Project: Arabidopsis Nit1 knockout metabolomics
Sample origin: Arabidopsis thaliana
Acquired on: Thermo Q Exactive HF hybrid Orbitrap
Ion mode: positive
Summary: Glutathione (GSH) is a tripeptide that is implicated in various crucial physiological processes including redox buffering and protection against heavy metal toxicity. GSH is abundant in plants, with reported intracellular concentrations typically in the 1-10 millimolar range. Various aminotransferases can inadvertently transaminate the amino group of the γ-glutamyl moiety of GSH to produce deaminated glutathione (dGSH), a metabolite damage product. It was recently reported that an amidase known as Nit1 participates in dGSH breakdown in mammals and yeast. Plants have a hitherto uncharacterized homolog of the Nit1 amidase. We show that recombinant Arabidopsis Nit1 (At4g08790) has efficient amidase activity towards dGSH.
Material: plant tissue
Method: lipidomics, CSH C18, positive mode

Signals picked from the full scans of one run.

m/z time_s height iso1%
383.2585 75 8.5e5 27
444.3327 75 5.5e5 22
488.2754 75 2.8e6 27
510.2574 75 1.2e6 21
400.1677 75 5.3e5 26
390.3219 76 2.4e6 22
355.2847 76 2.4e6 19
373.2953 76 1.8e6 22
411.2513 76 6.4e5 21
214.1019 77 8.5e5 -
259.1477 77 5.3e5 -
1044.8275 79 2.3e6 -
502.3170 79 2.2e6 36
485.2905 79 1.1e6 35
372.3477 79 5.3e5 28
530.3486 79 2.2e6 32
663.3725 79 7.4e5 41
690.4354 80 1.0e6 42
260.2378 80 6.5e5 -
799.4610 80 5.0e5 49
1048.8320 81 1.1e6 78
1048.5816 82 7.5e5 150
272.2587 82 6.0e5 17
797.4459 83 1.0e6 49
518.3226 83 8.0e5 25
792.4906 83 5.9e5 48
672.4242 83 7.6e5 -
302.3057 84 7.3e5 18
409.2742 85 3.4e6 27
522.3562 85 9.1e5 32
395.2774 85 4.6e6 25
418.3532 85 2.1e6 26
454.2934 85 1.6e6 26
390.3219 85 1.6e6 24
784.4772 85 9.1e5 46
355.2849 85 7.4e5 27
373.2954 85 7.4e5 20
476.2754 85 5.1e5 20
291.2322 86 6.7e5 24
214.1019 87 8.1e5 -
615.2461 89 7.2e5 54
349.2530 89 1.5e6 -
350.2548 89 7.4e5 -
300.2901 90 6.9e5 21
228.2325 91 4.4e6 14
825.4774 91 3.4e6 52
820.5222 91 2.6e6 47
619.4360 91 1.0e6 40
403.2332 91 9.7e5 22
375.3222 91 7.5e5 26
448.2911 91 6.8e5 25
641.4426 91 6.7e5 45
425.2151 91 5.5e5 -
618.4271 91 5.5e5 -
848.5527 91 4.9e5 61
305.2479 92 1.0e6 -
522.3562 92 9.8e5 31
261.2429 92 6.5e5 23
315.1748 92 8.4e5 25
293.2479 93 1.3e6 18
634.4531 94 5.4e5 42
676.4562 94 5.3e6 39
510.3562 94 4.4e6 29
590.4272 94 6.8e5 43
663.3726 94 5.4e5 41
698.4382 94 5.3e5 52
141.0006 94 2.9e6 -
214.1016 94 7.9e5 -
546.4009 94 7.2e5 34
304.2488 94 6.3e5 -
326.2694 95 4.9e5 -
370.2957 95 1.1e6 23
502.3746 95 1.0e6 23
414.3220 95 9.6e5 25
458.3483 95 9.3e5 32
242.2846 96 1.3e6 17
299.2585 96 9.6e5 19
375.2512 96 8.3e5 19
344.3164 96 5.8e5 21
375.3223 98 1.4e6 19
172.1334 98 5.9e5 13
702.4720 98 2.5e6 38
633.1971 98 7.6e5 50
634.4087 98 7.0e5 40
149.0236 99 4.8e6 -
797.4462 99 2.0e6 45
427.2671 99 1.7e6 23
671.2729 99 1.7e6 53
422.3117 99 1.1e6 25
792.4907 99 8.8e5 41
450.3431 99 8.2e5 28
815.4573 99 4.9e5 43
256.3001 99 5.9e5 20
314.2694 100 5.4e5 -
375.2685 100 4.5e6 28
402.3583 101 7.5e5 31
370.2957 101 2.0e6 22
353.2690 101 1.0e6 22
391.2251 101 5.4e5 29
398.3271 101 4.9e5 24
692.4510 102 2.6e6 40
660.4246 102 1.6e6 36
127.5864 103 8.6e5 -
600.3265 103 5.8e5 25
127.5895 103 5.5e5 -
548.3122 103 5.4e5 29
590.2972 104 7.0e5 26
530.3485 104 1.8e6 29
485.2905 104 9.7e5 35
502.3171 104 7.3e5 34
581.3998 104 5.7e5 44
326.3786 105 5.3e6 22
174.1280 105 4.7e6 13
372.3477 105 1.9e6 26
325.2353 105 5.6e5 19
674.4405 106 1.4e6 42
718.4667 106 1.2e6 37
639.4033 106 6.4e5 -
163.1330 107 1.4e6 -
786.4928 108 1.2e6 42
422.3117 109 6.0e5 27
353.1728 110 3.1e6 22
249.1125 110 7.5e5 15
251.0471 110 5.3e6 13
408.2304 110 2.9e6 24
363.1725 110 1.6e6 20
450.2774 110 8.1e5 29
418.2958 110 8.0e5 31
401.2844 110 7.6e5 37
676.4196 110 6.1e5 35
385.1544 110 5.0e5 21
163.1331 112 1.4e6 -
375.2687 112 1.2e6 30
214.1021 112 8.9e5 -
468.3900 112 7.1e5 23
812.5090 112 6.6e5 48
424.3638 113 8.0e5 25
529.3280 113 1.3e6 -
572.3956 113 1.1e6 49
336.3114 113 9.6e5 21
380.3374 113 8.9e5 22
275.2585 113 7.2e5 -
292.2848 113 5.2e5 21
523.2465 114 2.1e6 32
337.2014 114 1.6e6 22
435.2898 114 1.2e6 32
666.4353 114 7.7e5 29
125.5767 114 5.4e5 -
303.2323 114 5.6e5 22
398.3635 115 6.3e5 29
418.0960 116 5.8e5 21
770.4616 116 6.2e5 48
149.0236 118 5.0e6 -
393.2793 118 1.2e6 34
820.4752 118 7.3e5 35
485.2905 119 2.0e6 36
285.2217 120 1.8e6 21
303.2323 120 1.3e6 25
786.4931 120 1.0e6 48
348.2902 120 7.4e5 27
163.1331 121 1.3e6 -
306.3007 122 5.2e5 -
617.4210 122 1.8e6 48
756.4456 122 9.5e5 45
377.2668 122 6.6e5 26
289.2741 122 5.0e5 -
259.2060 123 5.1e6 19
678.4723 123 5.1e5 41
141.0006 124 3.1e6 -
214.1021 124 1.0e6 -
704.4876 124 4.2e6 37
502.3170 124 9.0e5 38
530.3486 125 1.9e6 34
507.2725 125 1.2e6 -
485.2905 125 9.8e5 31
131.1626 125 5.1e5 -
825.4776 126 5.3e5 46
255.2322 127 1.0e6 20
305.2481 127 6.2e5 22
300.2901 127 6.0e5 21
623.4081 127 4.8e6 39
524.3721 127 1.3e6 35
646.4845 128 6.6e5 46
379.2386 128 6.2e5 30
407.2700 128 5.2e5 30
360.3630 128 1.8e6 28
282.2796 128 5.4e5 20
377.2667 129 5.5e6 21
372.3113 129 1.6e6 25
355.2849 129 7.0e5 26
662.4403 130 5.6e6 38
684.4223 130 1.5e6 38
801.4770 130 6.9e5 54
706.4046 130 6.8e5 43
565.4049 130 4.2e6 42
181.1225 130 1.8e6 15
283.2059 131 6.4e5 45
507.2725 132 1.1e6 28
485.2904 132 9.3e5 29
720.4823 133 1.6e6 43
